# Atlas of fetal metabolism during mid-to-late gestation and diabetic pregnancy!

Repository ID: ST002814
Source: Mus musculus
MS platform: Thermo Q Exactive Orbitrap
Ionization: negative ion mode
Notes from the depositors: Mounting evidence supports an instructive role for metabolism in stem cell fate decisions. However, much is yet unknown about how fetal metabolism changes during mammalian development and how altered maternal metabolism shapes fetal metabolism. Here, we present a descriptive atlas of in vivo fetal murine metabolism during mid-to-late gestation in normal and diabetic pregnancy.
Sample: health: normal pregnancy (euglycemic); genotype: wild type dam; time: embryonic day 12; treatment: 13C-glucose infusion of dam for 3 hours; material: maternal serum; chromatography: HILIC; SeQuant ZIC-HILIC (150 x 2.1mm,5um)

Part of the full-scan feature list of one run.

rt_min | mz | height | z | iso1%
7.26 | 92.0232 | 7.0e4 | - | -
7.26 | 76.0379 | 5.8e4 | - | -
7.32 | 307.1133 | 6.1e5 | - | -
7.32 | 372.1274 | 5.8e5 | - | -
7.32 | 91.0488 | 5.8e5 | - | -
7.32 | 376.1334 | 5.3e5 | 1 | 29
7.32 | 312.1307 | 5.1e5 | - | -
7.32 | 386.1445 | 3.7e5 | - | -
7.32 | 277.0576 | 3.0e5 | - | -
7.32 | 309.1201 | 2.7e5 | - | -
7.32 | 122.0434 | 2.6e5 | - | -
7.32 | 255.0754 | 2.1e5 | - | -
7.32 | 378.1392 | 1.8e5 | - | -
7.32 | 123.9849 | 1.6e5 | - | -
7.32 | 555.1927 | 1.3e5 | - | -
7.32 | 133.0399 | 1.1e5 | - | -
7.32 | 435.1373 | 1.1e5 | - | -
7.32 | 151.0506 | 1.0e5 | - | -
7.32 | 380.0896 | 9.5e4 | - | -
7.32 | 413.0981 | 8.4e4 | - | -
7.32 | 74.9982 | 5.3e4 | - | -
7.37 | 131.0333 | 5.9e5 | - | -
7.37 | 136.0501 | 4.9e5 | - | -
7.37 | 511.1583 | 4.0e5 | - | -
7.37 | 220.9629 | 3.9e5 | - | -
7.37 | 214.9462 | 3.9e5 | - | -
7.37 | 228.0800 | 3.6e5 | - | -
7.37 | 149.0438 | 3.3e5 | - | -
7.37 | 104.0328 | 3.3e5 | - | -
7.37 | 308.1168 | 3.2e5 | - | -
7.37 | 103.0295 | 3.2e5 | - | -
7.37 | 183.0681 | 3.1e5 | - | -
7.37 | 124.0149 | 3.1e5 | - | -
7.37 | 221.1364 | 3.0e5 | - | -
7.37 | 438.1475 | 2.8e5 | 1 | 24
7.37 | 123.9959 | 2.7e5 | - | -
7.37 | 368.1477 | 2.7e5 | - | -
7.37 | 432.1272 | 2.7e5 | - | -
7.37 | 90.0172 | 2.4e5 | - | -
7.37 | 364.1347 | 2.3e5 | - | -
7.37 | 131.0437 | 2.3e5 | - | -
7.37 | 636.1727 | 1.9e5 | - | -
7.37 | 123.9982 | 1.9e5 | - | -
7.37 | 433.1307 | 1.6e5 | - | -
7.37 | 434.1342 | 1.6e5 | - | -
7.37 | 166.0606 | 1.4e5 | - | -
7.37 | 222.9587 | 1.3e5 | - | -
7.37 | 215.9492 | 1.1e5 | - | -
7.37 | 83.0122 | 1.1e5 | - | -
7.37 | 223.1349 | 1.1e5 | - | -
7.37 | 187.0788 | 9.3e4 | - | -
7.37 | 222.0606 | 9.2e4 | - | -
7.37 | 87.0257 | 8.8e4 | - | -
7.37 | 89.0005 | 7.7e4 | - | -
7.37 | 165.0573 | 7.6e4 | - | -
7.37 | 88.0170 | 7.5e4 | - | -
7.37 | 130.0998 | 7.0e4 | - | -
7.37 | 173.0075 | 6.8e4 | - | -
7.37 | 89.0452 | 6.1e4 | - | -
7.37 | 93.0161 | 5.9e4 | - | -
7.37 | 179.0800 | 5.8e4 | - | -
7.37 | 99.0071 | 4.5e4 | - | -
7.42 | 120.0367 | 6.0e5 | - | -
7.42 | 184.0713 | 6.0e5 | - | -
7.42 | 309.0862 | 5.5e5 | - | -
7.42 | 162.0473 | 4.6e5 | - | -
7.42 | 505.1038 | 4.6e5 | - | -
7.42 | 361.1246 | 4.2e5 | - | -
7.42 | 125.0027 | 4.1e5 | - | -
7.42 | 85.0279 | 3.8e5 | - | -
7.42 | 116.0327 | 3.7e5 | - | -
7.42 | 87.0071 | 3.4e5 | - | -
7.42 | 72.0156 | 3.4e5 | - | -
7.42 | 125.0162 | 3.1e5 | - | -
7.42 | 121.0400 | 3.0e5 | - | -
7.42 | 163.0506 | 3.0e5 | - | -
7.42 | 117.0361 | 2.9e5 | - | -
7.42 | 144.0366 | 2.8e5 | - | -
7.42 | 73.0190 | 2.8e5 | - | -
7.42 | 112.0499 | 2.7e5 | - | -
7.42 | 100.0290 | 2.5e5 | - | -
7.42 | 630.1181 | 2.5e5 | - | -
7.42 | 95.0122 | 2.4e5 | - | -
7.42 | 164.0539 | 2.4e5 | - | -
7.42 | 363.1313 | 1.9e5 | - | -
7.42 | 132.0365 | 1.8e5 | - | -
7.42 | 353.0944 | 1.4e5 | - | -
7.42 | 370.1545 | 1.3e5 | - | -
7.42 | 556.1958 | 1.2e5 | - | -
7.42 | 86.0312 | 9.5e4 | - | -
7.42 | 216.9909 | 9.5e4 | - | -
7.42 | 374.0347 | 8.6e4 | - | -
7.42 | 73.0279 | 8.6e4 | - | -
7.42 | 558.2055 | 7.8e4 | - | -
7.42 | 145.0831 | 7.5e4 | - | -
7.42 | 89.0318 | 6.7e4 | - | -
7.42 | 92.0095 | 6.4e4 | - | -
7.42 | 129.0903 | 6.4e4 | - | -
7.42 | 423.2060 | 4.8e4 | - | -
7.42 | 565.2261 | 4.3e4 | - | -
7.47 | 270.0753 | 5.3e5 | 1 | 21
7.47 | 145.0404 | 5.2e5 | - | -
7.47 | 360.1213 | 4.5e5 | - | -
7.47 | 362.1279 | 3.9e5 | - | -
7.47 | 145.0785 | 3.9e5 | - | -
7.47 | 471.0681 | 2.9e5 | - | -
7.47 | 124.0118 | 2.9e5 | - | -
7.47 | 499.0490 | 2.7e5 | - | -
7.47 | 89.0411 | 2.1e5 | - | -
7.47 | 553.1862 | 2.0e5 | - | -
7.47 | 554.1894 | 1.6e5 | - | -
7.47 | 145.0652 | 1.5e5 | - | -
7.47 | 298.1123 | 1.3e5 | - | -
7.47 | 202.0707 | 1.2e5 | - | -
7.47 | 526.1162 | 1.2e5 | - | -
7.47 | 532.1366 | 1.2e5 | - | -
7.47 | 527.0850 | 1.1e5 | - | -
7.47 | 382.0466 | 1.1e5 | - | -
7.47 | 173.0439 | 1.1e5 | - | -
7.47 | 242.0504 | 1.0e5 | - | -
7.47 | 248.0704 | 1.0e5 | - | -
7.47 | 548.1701 | 8.9e4 | - | -
7.47 | 182.9711 | 8.5e4 | - | -
7.47 | 96.0156 | 8.5e4 | - | -
7.47 | 547.1664 | 8.1e4 | - | -
7.47 | 146.0819 | 7.9e4 | - | -
7.47 | 308.0719 | 7.3e4 | - | -
7.47 | 92.0422 | 6.5e4 | - | -
7.47 | 221.9829 | 6.4e4 | - | -
7.47 | 493.1213 | 5.8e4 | - | -
7.47 | 184.9863 | 4.7e4 | - | -
7.52 | 128.0336 | 5.8e5 | - | -
7.52 | 128.0529 | 2.1e5 | - | -
7.52 | 559.2059 | 1.8e5 | 1 | 39
7.52 | 129.0564 | 1.7e5 | - | -
7.52 | 108.0108 | 1.6e5 | - | -
7.52 | 193.0339 | 1.5e5 | - | -
7.52 | 124.0258 | 1.5e5 | - | -
7.52 | 286.9766 | 1.4e5 | - | -
7.52 | 498.1376 | 1.3e5 | - | -
7.52 | 288.0745 | 1.3e5 | - | -
7.52 | 294.0942 | 1.2e5 | - | -
7.52 | 272.9985 | 1.1e5 | - | -
7.52 | 129.0370 | 1.1e5 | - | -
7.52 | 125.0339 | 1.0e5 | - | -
7.52 | 492.1179 | 8.0e4 | - | -
7.52 | 504.1578 | 7.9e4 | - | -
7.52 | 551.1802 | 7.8e4 | - | -
7.52 | 552.1861 | 7.6e4 | - | -
7.52 | 550.1762 | 7.5e4 | - | -
7.52 | 72.9915 | 6.6e4 | - | -
7.52 | 103.0021 | 5.4e4 | - | -
7.52 | 417.1862 | 5.3e4 | - | -
7.52 | 562.2158 | 5.1e4 | - | -
7.52 | 184.9321 | 5.0e4 | - | -
7.57 | 365.1187 | 4.2e5 | - | -
7.57 | 311.1081 | 4.1e5 | - | -
7.57 | 317.1281 | 4.1e5 | - | -
7.57 | 188.1024 | 4.0e5 | - | -
7.57 | 335.0936 | 3.1e5 | - | -
7.57 | 113.0339 | 2.3e5 | - | -
7.57 | 312.1115 | 1.6e5 | - | -
7.57 | 267.0904 | 1.6e5 | - | -
7.57 | 236.0762 | 1.5e5 | - | -
7.57 | 242.0964 | 1.3e5 | - | -
7.57 | 182.8979 | 1.3e5 | - | -
7.57 | 114.0181 | 1.1e5 | - | -
7.57 | 191.0546 | 1.1e5 | - | -
7.57 | 327.0667 | 1.0e5 | - | -
7.57 | 181.0369 | 1.0e5 | - | -
7.57 | 130.0402 | 8.6e4 | - | -
7.57 | 557.2004 | 6.0e4 | - | -
7.57 | 175.0595 | 4.6e4 | - | -
7.63 | 272.1072 | 5.0e5 | - | -
7.63 | 266.0870 | 4.4e5 | - | -
7.63 | 175.0709 | 4.1e5 | - | -
7.63 | 389.1184 | 3.4e5 | - | -
7.63 | 383.0979 | 3.3e5 | - | -
7.63 | 171.0176 | 1.7e5 | - | -
7.63 | 268.0937 | 1.6e5 | - | -
7.63 | 299.1174 | 1.4e5 | - | -
7.63 | 293.0979 | 1.2e5 | - | -
7.63 | 269.0971 | 9.8e4 | - | -
7.63 | 382.1020 | 9.6e4 | - | -
7.63 | 388.1227 | 9.4e4 | - | -
7.63 | 297.9713 | 9.4e4 | - | -
7.63 | 309.0193 | 8.6e4 | - | -
7.63 | 182.9691 | 7.5e4 | - | -
7.63 | 431.0891 | 7.2e4 | - | -
7.63 | 371.0812 | 4.3e4 | - | -
7.68 | 166.0162 | 5.1e5 | 1 | 20
7.68 | 168.0229 | 4.0e5 | - | -
7.68 | 288.0548 | 3.0e5 | - | -
7.68 | 170.9953 | 2.3e5 | - | -
7.68 | 343.0440 | 2.0e5 | - | -
7.68 | 444.1701 | 1.9e5 | - | -
7.68 | 324.0919 | 1.9e5 | - | -
7.68 | 225.0979 | 1.6e5 | - | -
7.68 | 217.0815 | 1.4e5 | - | -
7.68 | 171.0760 | 1.2e5 | - | -
7.68 | 264.1078 | 1.1e5 | - | -
7.68 | 273.0063 | 1.0e5 | - | -
7.73 | 475.0971 | 5.4e5 | - | -
7.73 | 188.0549 | 3.5e5 | 1 | 21
7.73 | 294.0745 | 3.0e5 | - | -
7.73 | 182.9884 | 1.2e5 | - | -
7.73 | 144.0047 | 1.2e5 | - | -
7.73 | 107.0283 | 9.0e4 | - | -
7.78 | 512.1011 | 3.5e5 | 1 | 27
7.78 | 545.1022 | 3.3e5 | - | -
7.78 | 130.9992 | 2.5e5 | - | -
7.78 | 584.1688 | 2.4e5 | - | -
7.78 | 578.1480 | 2.1e5 | - | -
7.78 | 460.0977 | 1.7e5 | - | -
7.78 | 182.9350 | 1.3e5 | - | -
7.78 | 514.1079 | 1.3e5 | - | -
7.83 | 291.0341 | 5.1e5 | - | -
7.83 | 462.0657 | 5.0e5 | - | -
7.83 | 328.9503 | 4.3e5 | - | -
7.83 | 291.1501 | 3.3e5 | - | -
7.83 | 597.5972 | 2.2e5 | 3 | 127
7.83 | 344.0038 | 1.3e5 | - | -
7.87 | 337.0183 | 5.6e5 | - | -
7.87 | 329.0673 | 5.5e5 | - | -
7.87 | 896.9000 | 5.1e5 | 2 | 105
7.87 | 169.9749 | 4.6e5 | - | -
7.87 | 164.0382 | 4.5e5 | - | -
7.87 | 168.0047 | 4.3e5 | - | -
7.87 | 329.0609 | 4.2e5 | - | -
7.87 | 328.9853 | 4.2e5 | - | -
7.87 | 454.0428 | 4.1e5 | - | -
7.87 | 163.9826 | 3.8e5 | - | -
7.87 | 291.1143 | 2.9e5 | - | -
7.87 | 616.0950 | 2.9e5 | 1 | 60
7.87 | 183.9905 | 1.6e5 | - | -
7.87 | 384.9865 | 1.4e5 | - | -
7.87 | 272.0317 | 1.4e5 | - | -
7.87 | 448.1970 | 1.3e5 | - | -
7.87 | 182.8962 | 1.2e5 | - | -
7.87 | 167.9591 | 1.0e5 | - | -
7.87 | 203.1024 | 6.3e4 | - | -
7.87 | 114.0542 | 6.2e4 | - | -
7.92 | 80.1197 | 5.8e5 | - | -
7.92 | 663.0579 | 5.6e5 | - | -
7.92 | 725.0579 | 5.2e5 | - | -
7.92 | 72.7706 | 4.1e5 | - | -
7.92 | 123.0415 | 3.4e5 | - | -
7.92 | 583.1714 | 3.2e5 | - | -
7.92 | 273.0715 | 3.1e5 | - | -
7.92 | 284.0314 | 2.6e5 | - | -
7.92 | 73.2294 | 2.2e5 | - | -
7.92 | 311.0182 | 2.2e5 | - | -
7.92 | 244.0002 | 2.2e5 | - | -
7.92 | 283.0189 | 2.1e5 | - | -
7.92 | 826.0802 | 1.9e5 | - | -
7.92 | 90.9697 | 1.9e5 | - | -
7.92 | 80.1184 | 1.7e5 | - | -
7.92 | 214.0472 | 1.5e5 | - | -
7.92 | 125.9848 | 1.2e5 | - | -
7.92 | 73.3420 | 1.2e5 | - | -
7.92 | 187.0708 | 1.0e5 | - | -
7.92 | 152.0337 | 9.8e4 | - | -
7.92 | 86.0225 | 9.6e4 | - | -
7.92 | 951.1540 | 8.3e4 | - | -
7.92 | 77.2961 | 8.2e4 | - | -
7.92 | 162.9563 | 6.7e4 | - | -
7.97 | 313.1165 | 6.0e5 | - | -
7.97 | 71.4553 | 5.5e5 | - | -
7.97 | 328.9727 | 4.0e5 | - | -
7.97 | 155.9691 | 3.6e5 | - | -
7.97 | 476.0813 | 3.1e5 | - | -
7.97 | 291.0457 | 3.1e5 | - | -
7.97 | 808.1057 | 2.7e5 | 2 | 111
7.97 | 156.0136 | 2.7e5 | - | -
7.97 | 321.0404 | 2.7e5 | - | -
7.97 | 647.0814 | 2.4e5 | - | -
7.97 | 291.0109 | 2.1e5 | - | -
7.97 | 827.0799 | 2.1e5 | - | -
7.97 | 71.4542 | 1.6e5 | - | -
7.97 | 269.0085 | 1.0e5 | - | -
7.97 | 156.0073 | 8.6e4 | - | -
7.97 | 143.0808 | 8.4e4 | - | -
7.97 | 898.9081 | 6.7e4 | - | -
8.02 | 957.1467 | 5.7e5 | 1 | 65
8.02 | 605.1407 | 3.6e5 | 1 | 48
8.02 | 247.0162 | 3.5e5 | - | -
8.02 | 247.5170 | 3.3e5 | - | -
8.02 | 147.0476 | 2.7e5 | - | -
8.02 | 800.1172 | 2.0e5 | - | -
8.02 | 145.5382 | 1.7e5 | - | -
8.02 | 244.0582 | 1.7e5 | - | -
8.02 | 88.0386 | 1.6e5 | - | -
8.02 | 665.0690 | 1.5e5 | - | -
8.02 | 148.0510 | 1.4e5 | - | -
8.02 | 470.5817 | 1.3e5 | 2 | 79
8.02 | 212.0639 | 1.2e5 | - | -
8.02 | 183.0281 | 1.2e5 | - | -
8.02 | 228.0226 | 1.1e5 | - | -
8.02 | 460.1037 | 9.7e4 | - | -
8.02 | 91.2425 | 9.4e4 | - | -
8.02 | 112.9593 | 7.5e4 | - | -
8.07 | 635.0986 | 5.0e5 | 2 | 83
8.07 | 156.0147 | 4.2e5 | - | -
8.07 | 335.0332 | 4.1e5 | - | -
8.07 | 156.0410 | 4.0e5 | - | -
8.07 | 78.2630 | 3.6e5 | - | -
8.07 | 313.1267 | 2.7e5 | - | -
8.07 | 941.1689 | 2.5e5 | - | -
8.07 | 943.1690 | 1.9e5 | 1 | 49
8.07 | 156.0476 | 1.7e5 | - | -
8.07 | 222.4829 | 1.5e5 | - | -
8.07 | 793.1270 | 1.1e5 | - | -
8.07 | 369.0596 | 1.0e5 | - | -
8.07 | 253.0304 | 9.9e4 | - | -
8.07 | 78.7617 | 4.4e4 | - | -
8.13 | 488.1461 | 2.7e5 | 1 | 40
8.13 | 627.6106 | 1.7e5 | 1 | 48
8.13 | 504.1240 | 1.2e5 | - | -
8.13 | 115.0019 | 1.1e5 | - | -
8.13 | 252.0172 | 1.0e5 | - | -
8.13 | 166.0276 | 6.9e4 | - | -
8.13 | 91.0204 | 6.4e4 | - | -
8.13 | 819.3501 | 4.5e4 | - | -
8.18 | 175.0901 | 5.9e5 | - | -
8.18 | 176.0937 | 1.9e5 | - | -
8.18 | 802.2048 | 9.5e4 | - | -
8.18 | 182.9536 | 8.7e4 | - | -
8.18 | 177.0972 | 7.8e4 | - | -
8.18 | 658.0512 | 5.8e4 | - | -
8.18 | 116.0449 | 4.0e4 | - | -
8.18 | 91.0384 | 4.0e4 | - | -
8.18 | 224.0815 | 3.6e4 | - | -
8.23 | 341.9977 | 3.2e5 | - | -
8.23 | 160.0599 | 1.9e5 | - | -
8.23 | 649.0918 | 1.1e5 | 1 | 39
8.23 | 185.1103 | 1.0e5 | - | -
8.23 | 177.0389 | 7.7e4 | - | -
8.23 | 633.1730 | 6.6e4 | - | -
8.23 | 313.2042 | 6.1e4 | - | -
8.23 | 300.0472 | 5.9e4 | - | -
8.23 | 130.0493 | 5.5e4 | - | -
8.23 | 742.0216 | 5.0e4 | - | -
8.23 | 257.0351 | 4.5e4 | - | -
8.28 | 166.0208 | 4.7e5 | - | -
8.28 | 607.1291 | 3.8e5 | 1 | 23
8.28 | 667.0537 | 1.5e5 | 1 | 55
8.28 | 275.0453 | 1.2e5 | - | -
8.28 | 131.0333 | 1.1e5 | - | -
8.28 | 671.0498 | 6.8e4 | - | -
8.28 | 133.0318 | 6.2e4 | - | -
8.28 | 149.0344 | 5.7e4 | - | -
8.33 | 176.9917 | 4.6e5 | 2 | 21
8.33 | 177.9911 | 3.1e5 | - | -
8.33 | 182.9711 | 9.5e4 | - | -
8.33 | 263.0089 | 9.2e4 | - | -
8.33 | 176.4951 | 8.1e4 | - | -
8.33 | 314.9788 | 7.0e4 | - | -
8.33 | 184.9319 | 4.0e4 | - | -
8.33 | 683.0320 | 3.9e4 | - | -
8.33 | 131.0228 | 3.0e4 | - | -
8.33 | 861.1934 | 2.7e4 | - | -
8.33 | 127.0497 | 1.9e4 | - | -
8.39 | 463.0953 | 4.4e5 | 1 | 19
8.39 | 224.0220 | 3.7e5 | 1 | 8
8.39 | 558.0615 | 3.4e5 | 1 | 17
8.39 | 174.0149 | 1.6e5 | - | -
8.39 | 485.0641 | 9.8e4 | - | -
8.39 | 547.1355 | 5.9e4 | - | -
8.39 | 483.1078 | 4.5e4 | - | -
8.39 | 192.9867 | 4.5e4 | - | -
8.39 | 341.1076 | 4.2e4 | - | -
8.39 | 190.9892 | 3.9e4 | - | -
8.39 | 182.9735 | 3.6e4 | - | -
8.39 | 163.0290 | 3.6e4 | - | -
8.39 | 505.0776 | 3.3e4 | - | -
8.39 | 285.9880 | 3.1e4 | - | -
8.39 | 243.5065 | 2.8e4 | - | -
8.39 | 278.5271 | 2.6e4 | - | -
8.44 | 274.1034 | 5.4e5 | 1 | 32
8.44 | 229.0105 | 5.1e5 | - | -
8.44 | 190.0164 | 3.0e5 | - | -
8.44 | 363.0320 | 2.6e5 | - | -
8.44 | 381.0423 | 2.0e5 | - | -
8.44 | 255.0461 | 1.7e5 | - | -
8.44 | 115.0488 | 1.6e5 | - | -
8.44 | 428.9669 | 1.1e5 | - | -
8.44 | 369.9809 | 8.7e4 | - | -
8.44 | 174.0110 | 8.5e4 | - | -
8.44 | 662.0592 | 7.2e4 | - | -
8.44 | 203.0659 | 6.2e4 | - | -
8.44 | 663.0565 | 6.1e4 | - | -
8.44 | 277.1134 | 5.9e4 | - | -
8.44 | 175.0144 | 5.3e4 | - | -
8.44 | 191.0481 | 4.3e4 | - | -
8.44 | 80.9731 | 4.2e4 | - | -
8.44 | 93.0161 | 4.2e4 | - | -
8.44 | 114.0454 | 4.0e4 | - | -
8.44 | 260.0221 | 3.8e4 | - | -
8.44 | 190.9474 | 3.7e4 | - | -
8.44 | 184.8925 | 3.6e4 | - | -
